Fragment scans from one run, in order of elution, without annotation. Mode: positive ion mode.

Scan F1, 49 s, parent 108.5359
87.004 19
89.506 29
97.513 13
97.526 14
98.512 100
98.536 6
98.560 3
98.678 3
98.702 3
98.854 3
99.504 6
100.201 13

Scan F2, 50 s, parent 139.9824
79.945 6
80.947 12
82.026 36
89.020 12
94.061 8
98.026 5
98.954 18
102.973 11
107.921 7
109.027 12
110.951 3
111.978 12
112.028 8
114.102 10
115.973 7
116.965 19
117.966 9
120.978 8
121.973 8
122.905 1
126.963 11
139.982 100

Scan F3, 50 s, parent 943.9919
101.035 26
167.039 28
401.152 17
401.300 16
401.758 15
402.228 18
413.183 20
518.806 17
536.871 26
562.686 19
568.710 31
601.028 16
700.668 20
740.694 19
793.628 25
816.542 12
879.529 16
908.131 12
922.030 16
931.265 16
941.169 20
943.995 100

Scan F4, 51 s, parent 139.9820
80.945 16
81.072 17
82.024 21
97.957 6
98.956 21
99.956 12
102.973 15
116.965 71
117.967 14
120.979 18
121.970 23
126.962 12
139.982 100

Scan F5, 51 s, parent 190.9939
84.961 12
105.959 14
105.977 10
118.970 10
125.987 14
126.945 9
126.972 9
130.089 11
131.935 8
132.008 15
139.983 15
141.983 9
143.996 9
148.975 9
150.013 8
150.996 15
166.965 11
166.984 13
167.914 9
167.979 100
168.978 22
169.965 12

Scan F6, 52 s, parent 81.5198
79.015 100

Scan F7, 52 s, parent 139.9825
80.934 10
82.026 26
83.026 11
98.954 16
111.042 12
115.863 1
115.970 19
116.964 44
116.987 6
120.013 19
121.878 10
121.968 11
122.133 6
122.969 10
123.077 11
123.950 9
139.983 100

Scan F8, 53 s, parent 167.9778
80.943 8
84.957 19
88.953 12
97.953 4
108.936 9
116.000 6
116.967 10
120.976 5
125.986 15
126.949 9
126.970 10
127.951 5
139.989 11
144.001 14
144.961 28
145.022 11
149.964 17
150.018 10
151.043 8
151.096 6
162.011 9
167.976 100

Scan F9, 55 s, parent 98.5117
79.016 56
87.004 100
88.024 35

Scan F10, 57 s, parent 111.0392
79.012 4
83.055 28
87.004 35
88.021 100
89.043 5
91.026 32
96.006 32
96.026 6
96.976 28
97.031 52
99.012 59
100.016 34
100.033 31
100.955 39
105.016 37

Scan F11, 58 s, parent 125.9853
84.960 96
99.001 56
105.002 53
116.964 100

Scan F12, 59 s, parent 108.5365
80.977 4
87.003 100
106.029 48

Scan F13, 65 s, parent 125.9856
84.959 100
88.951 78
96.987 4
102.027 42
106.963 35

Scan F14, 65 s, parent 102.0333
79.017 83
84.958 29
84.971 24
85.071 7
88.023 100
91.047 6
97.026 47
97.896 8
100.032 20

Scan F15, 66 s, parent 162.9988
80.947 31
84.960 59
121.973 33
128.052 40
138.991 40
139.985 100
140.981 33
141.023 4
143.992 25
149.974 46
152.098 57
163.001 67

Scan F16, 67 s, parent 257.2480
84.961 68
131.102 39
133.086 45
149.128 37
169.101 5
170.051 34
178.909 35
199.025 33
199.955 43
209.962 47
235.999 34
236.895 40
238.234 34
239.147 100
244.054 46
249.262 5
257.249 79

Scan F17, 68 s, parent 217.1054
97.097 16
122.859 3
156.165 18
162.005 20
168.915 24
173.965 16
176.022 21
176.091 19
176.125 5
176.939 31
177.015 23
186.935 35
191.010 17
191.040 15
191.948 18
194.946 57
194.976 18
195.949 25
199.931 33
201.005 13
212.212 23
217.102 100

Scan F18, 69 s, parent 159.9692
81.074 50
97.967 100
113.963 34
114.088 30
128.055 44
133.032 34
136.954 32
139.049 50
141.959 53
142.961 37
143.013 40
159.971 82

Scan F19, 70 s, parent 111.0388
79.018 36
82.994 40
87.001 18
88.022 100
97.010 41
97.029 52
99.013 32
100.026 42

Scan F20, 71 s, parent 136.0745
88.020 52
114.973 63
124.969 34
136.072 100

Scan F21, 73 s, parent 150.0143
84.960 17
88.046 20
105.974 31
106.023 26
109.023 33
126.997 30
131.012 19
132.006 54
133.011 38
138.010 18
141.028 24
146.034 32
150.016 100

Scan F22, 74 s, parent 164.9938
86.057 34
90.935 5
109.867 5
115.058 54
118.087 49
120.976 47
122.972 48
124.087 74
124.951 36
125.071 40
126.849 46
140.990 49
141.981 100
142.980 61
143.997 57
147.975 55
148.028 45

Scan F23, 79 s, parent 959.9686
344.900 31
504.761 21
549.848 24
648.975 8
693.923 22
699.796 31
761.663 29
774.939 8
784.081 28
824.625 28
826.716 15
829.995 17
837.682 22
844.798 24
863.899 21
865.747 17
868.874 13
897.202 19
922.002 21
939.019 16
957.992 18
959.977 100

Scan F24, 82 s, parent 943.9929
179.900 3
321.927 19
328.852 24
356.002 24
464.782 18
530.818 20
546.659 18
570.087 6
627.841 19
682.978 17
696.806 22
702.765 8
761.723 10
764.683 15
790.160 21
791.978 19
806.016 19
867.543 16
910.764 16
926.583 17
928.902 23
943.995 100

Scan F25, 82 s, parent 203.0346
84.961 31
100.927 20
116.968 14
133.976 16
143.996 27
144.102 24
144.998 13
162.010 100
163.000 40
163.937 18
169.860 2
175.964 8
178.989 23
180.021 27

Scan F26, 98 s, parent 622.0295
227.924 19
270.936 13
274.937 20
290.929 16
292.918 13
311.950 13
315.768 15
347.968 17
391.968 17
393.987 14
415.970 19
421.870 17
455.981 15
513.856 20
519.315 14
522.800 20
547.855 15
560.802 16
566.509 13
573.696 21
574.625 14
622.030 100

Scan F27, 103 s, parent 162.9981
80.948 40
84.959 43
97.993 34
121.968 35
125.989 54
131.051 22
134.974 41
139.983 100
140.983 31
141.974 27
143.997 37
144.991 27
149.994 36
163.001 58

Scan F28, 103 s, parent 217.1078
87.043 32
88.027 4
131.001 57
131.976 38
158.976 57
159.975 32
165.008 24
174.992 33
176.981 41
186.930 42
187.104 53
192.997 32
194.003 55
194.943 100
195.949 24
199.944 30
217.108 99

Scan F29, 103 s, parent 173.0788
84.961 45
96.075 33
109.959 50
110.097 40
114.089 80
114.118 12
127.996 50
130.044 71
150.014 32
153.105 33
154.973 50
157.982 50
162.008 44
173.081 100

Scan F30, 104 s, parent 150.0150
84.963 44
122.020 100
126.087 5
127.037 51
132.009 50
150.013 31

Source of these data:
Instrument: maXis
This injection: run type: blank; method: C18 reversed-phase, positive mode, maXis
Title: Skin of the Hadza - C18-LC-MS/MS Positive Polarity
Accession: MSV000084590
